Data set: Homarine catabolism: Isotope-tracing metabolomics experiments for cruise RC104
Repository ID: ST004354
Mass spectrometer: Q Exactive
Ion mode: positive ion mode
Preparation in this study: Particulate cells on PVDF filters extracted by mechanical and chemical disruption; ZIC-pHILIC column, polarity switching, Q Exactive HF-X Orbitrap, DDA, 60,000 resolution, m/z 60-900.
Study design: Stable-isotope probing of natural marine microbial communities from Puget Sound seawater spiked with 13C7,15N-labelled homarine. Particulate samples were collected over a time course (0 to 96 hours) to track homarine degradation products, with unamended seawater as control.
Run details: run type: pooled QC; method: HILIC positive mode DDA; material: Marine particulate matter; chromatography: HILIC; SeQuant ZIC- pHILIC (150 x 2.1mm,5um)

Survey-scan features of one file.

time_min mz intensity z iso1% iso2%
11.43 194.0776 5.0e4 - - -
11.43 184.0456 4.1e4 - - -
11.43 133.0739 1.6e4 - - -
11.43 259.1073 1.5e4 - - -
11.43 252.0680 1.4e4 - - -
11.43 139.9880 1.3e4 - - -
11.43 131.0817 1.2e4 - - -
11.43 165.0009 1.2e4 - - -
11.43 115.9644 1.2e4 - - -
11.43 219.1340 1.0e4 - - -
11.43 130.1340 9.9e3 - - -
11.43 196.0751 9.6e3 - - -
11.43 107.0608 8.0e3 - - -
11.43 390.0368 7.9e3 - - -
11.43 170.1289 7.0e3 - - -
11.45 206.1024 4.8e4 - - -
11.45 165.0510 3.4e4 - - -
11.45 198.0113 2.1e4 - - -
11.45 268.0456 1.9e4 - - -
11.45 91.0527 1.3e4 - - -
11.45 274.9857 1.2e4 - - -
11.45 230.0789 1.1e4 - - -
11.45 140.0019 1.1e4 - - -
11.45 230.0958 1.1e4 - - -
11.45 164.9814 1.1e4 - - -
11.45 203.0528 9.2e3 - - -
11.45 320.0720 8.7e3 - - -
11.45 128.1184 7.8e3 - - -
11.45 112.0509 6.8e3 - - -
11.45 109.0764 6.7e3 - - -
11.48 113.0713 1.3e4 - - -
11.48 235.1040 1.2e4 - - -
11.48 144.0518 1.1e4 - - -
11.48 219.0177 8.4e3 - - -
11.48 284.1065 8.4e3 - - -
11.50 100.1125 4.9e4 - - -
11.50 321.1060 2.9e4 - - -
11.50 210.0551 1.7e4 - - -
11.50 184.0734 1.4e4 - - -
11.50 127.0254 1.3e4 - - -
11.50 184.1809 1.1e4 - - -
11.50 117.1389 1.1e4 - - -
11.50 337.0835 1.0e4 - - -
11.50 160.0735 9.0e3 - - -
11.50 362.0838 6.9e3 - - -
11.52 89.1079 4.9e4 - - -
11.52 215.1457 1.7e4 - - -
11.52 134.0813 1.4e4 - - -
11.52 210.0474 1.1e4 - - -
11.52 267.0113 1.0e4 - - -
11.52 77.0393 7.4e3 - - -
11.52 242.9959 7.1e3 - - -
11.52 112.0873 7.1e3 - - -
11.54 84.0119 2.2e4 - - -
11.54 162.9845 1.8e4 - - -
11.54 304.0125 1.3e4 - - -
11.54 271.0081 1.1e4 - - -
11.54 273.2536 9.6e3 - - -
11.54 204.9956 7.8e3 - - -
11.54 145.9855 6.7e3 - - -
11.57 303.1187 3.3e4 - - -
11.57 246.0220 3.2e4 - - -
11.57 128.0180 2.8e4 - - -
11.57 148.0040 2.3e4 - - -
11.57 189.0179 1.6e4 - - -
11.57 125.1075 1.3e4 - - -
11.57 278.9950 1.0e4 - - -
11.57 169.9859 7.5e3 - - -
11.59 230.0445 6.1e4 1 13 13
11.59 195.0687 3.1e4 - - -
11.59 141.0139 2.2e4 - - -
11.59 229.0105 1.5e4 - - -
11.59 234.0696 1.3e4 - - -
11.59 259.0082 1.3e4 - - -
11.59 138.0275 1.1e4 - - -
11.61 288.0349 1.3e4 - - -
11.61 115.0592 9.2e3 - - -
11.61 287.0009 9.0e3 - - -
11.61 179.0540 8.4e3 - - -
11.61 127.0199 6.7e3 - - -
11.64 168.0255 1.2e4 - - -
11.66 158.1652 2.3e4 - - -
11.66 81.5212 1.0e4 - - -
11.66 225.0295 8.8e3 - - -
11.66 304.2481 8.3e3 - - -
11.66 140.0471 8.0e3 - - -
11.69 275.0713 3.8e4 - - -
11.69 95.0496 2.8e4 - - -
11.69 396.9701 1.4e4 - - -
11.69 275.1238 1.2e4 - - -
11.69 110.0274 1.0e4 - - -
11.71 142.0542 4.4e4 - - -
11.71 202.1075 3.9e4 - - -
11.71 204.1232 3.7e4 - - -
11.71 125.0446 3.7e4 - - -
11.71 103.0870 9.9e3 - - -
11.71 95.5460 9.8e3 - - -
11.71 286.1132 9.2e3 - - -
11.71 234.1337 7.0e3 - - -
11.73 237.0010 2.2e4 - - -
11.73 179.9968 1.7e4 - - -
11.73 223.0210 1.0e4 - - -
11.73 116.1266 1.0e4 - - -
11.73 140.0669 9.9e3 - - -
11.73 149.1170 6.4e3 - - -
11.76 112.0509 6.6e3 - - -
11.78 124.0377 3.4e4 - - -
11.78 141.0065 3.2e4 - - -
11.78 158.9862 2.2e4 - - -
11.78 227.0183 1.8e4 - - -
11.78 170.0577 7.8e3 - - -
11.78 418.9519 6.7e3 - - -
11.81 412.9477 1.5e4 - - -
11.81 255.9624 1.1e4 - - -
11.81 222.0241 9.0e3 - - -
11.81 204.0868 9.0e3 - - -
11.81 288.1316 8.4e3 - - -
11.81 327.9439 8.4e3 - - -
11.81 560.2086 7.5e3 - - -
11.83 152.0933 2.9e4 - - -
11.83 233.9806 2.7e4 - - -
11.83 171.0765 2.2e4 - - -
11.83 135.0668 2.1e4 - - -
11.83 226.0215 1.6e4 - - -
11.83 254.9990 9.8e3 - - -
11.83 133.0636 8.5e3 - - -
11.83 236.0741 8.4e3 - - -
11.83 414.9805 7.7e3 - - -
11.83 236.8971 7.3e3 - - -
11.85 146.0925 6.6e4 - - -
11.85 199.0415 4.8e4 - - -
11.85 148.0735 3.7e4 - - -
11.85 101.0714 3.1e4 - - -
11.85 165.0640 3.1e4 - - -
11.85 232.9838 2.2e4 - - -
11.85 210.0724 1.9e4 - - -
11.85 136.0637 1.5e4 - - -
11.85 131.0470 1.3e4 - - -
11.85 437.9967 1.2e4 - - -
11.85 209.0385 9.3e3 - - -
11.85 307.9564 7.9e3 - - -
11.85 219.0475 7.5e3 - - -
11.85 144.0656 6.5e3 - - -
11.88 225.0207 4.7e4 - - -
11.88 241.0190 2.2e4 - - -
11.88 261.9461 1.9e4 - - -
11.88 238.9881 1.8e4 - - -
11.88 239.9849 1.7e4 - - -
11.88 362.9274 1.4e4 - - -
11.88 226.0499 9.8e3 - - -
11.88 361.9193 9.5e3 - - -
11.88 286.9856 9.3e3 - - -
11.88 202.9216 9.1e3 - - -
11.88 348.9473 7.5e3 - - -
11.88 161.0142 6.7e3 - - -
11.88 109.1016 6.6e3 - - -
11.90 314.9978 2.6e4 - - -
11.90 267.9765 1.9e4 - - -
11.90 335.1336 1.4e4 - - -
11.90 512.8952 1.3e4 - - -
11.90 196.9753 1.2e4 - - -
11.90 491.2237 1.2e4 - - -
11.90 209.0521 1.1e4 - - -
11.90 211.9520 8.4e3 - - -
11.90 169.0584 8.0e3 - - -
11.90 321.9009 7.9e3 - - -
11.90 375.1162 7.5e3 - - -
11.90 397.9712 7.5e3 - - -
11.90 245.9275 6.8e3 - - -
11.90 88.0584 6.7e3 - - -
11.92 237.9874 4.0e4 - - -
11.92 346.9499 1.6e4 - - -
11.92 406.9172 1.0e4 - - -
11.92 498.9150 9.8e3 - - -
11.92 136.9499 9.1e3 - - -
11.92 169.1700 8.7e3 - - -
11.92 260.9122 7.7e3 - - -
11.92 161.0921 7.5e3 - - -
11.92 216.1231 6.6e3 - - -
11.95 239.0214 4.7e4 - - -
11.95 223.9867 2.2e4 - - -
11.95 83.0152 1.9e4 - - -
11.95 453.9743 1.2e4 - - -
11.95 118.1229 8.5e3 - - -
11.95 149.0832 6.5e3 - - -
11.97 221.0234 2.8e4 - - -
11.97 266.1235 2.3e4 - - -
11.97 225.0295 9.0e3 - - -
11.97 185.0260 7.4e3 - - -
11.97 85.0290 7.0e3 - - -
11.97 112.0760 7.0e3 - - -
11.97 167.0128 6.6e3 - - -
11.99 269.0105 3.3e4 1 24 -
11.99 141.0064 2.8e4 - - -
11.99 348.0704 2.6e4 - - -
11.99 314.0008 2.0e4 - - -
11.99 188.9235 1.2e4 - - -
11.99 434.9296 9.6e3 - - -
11.99 142.0481 9.5e3 - - -
11.99 158.1540 7.9e3 - - -
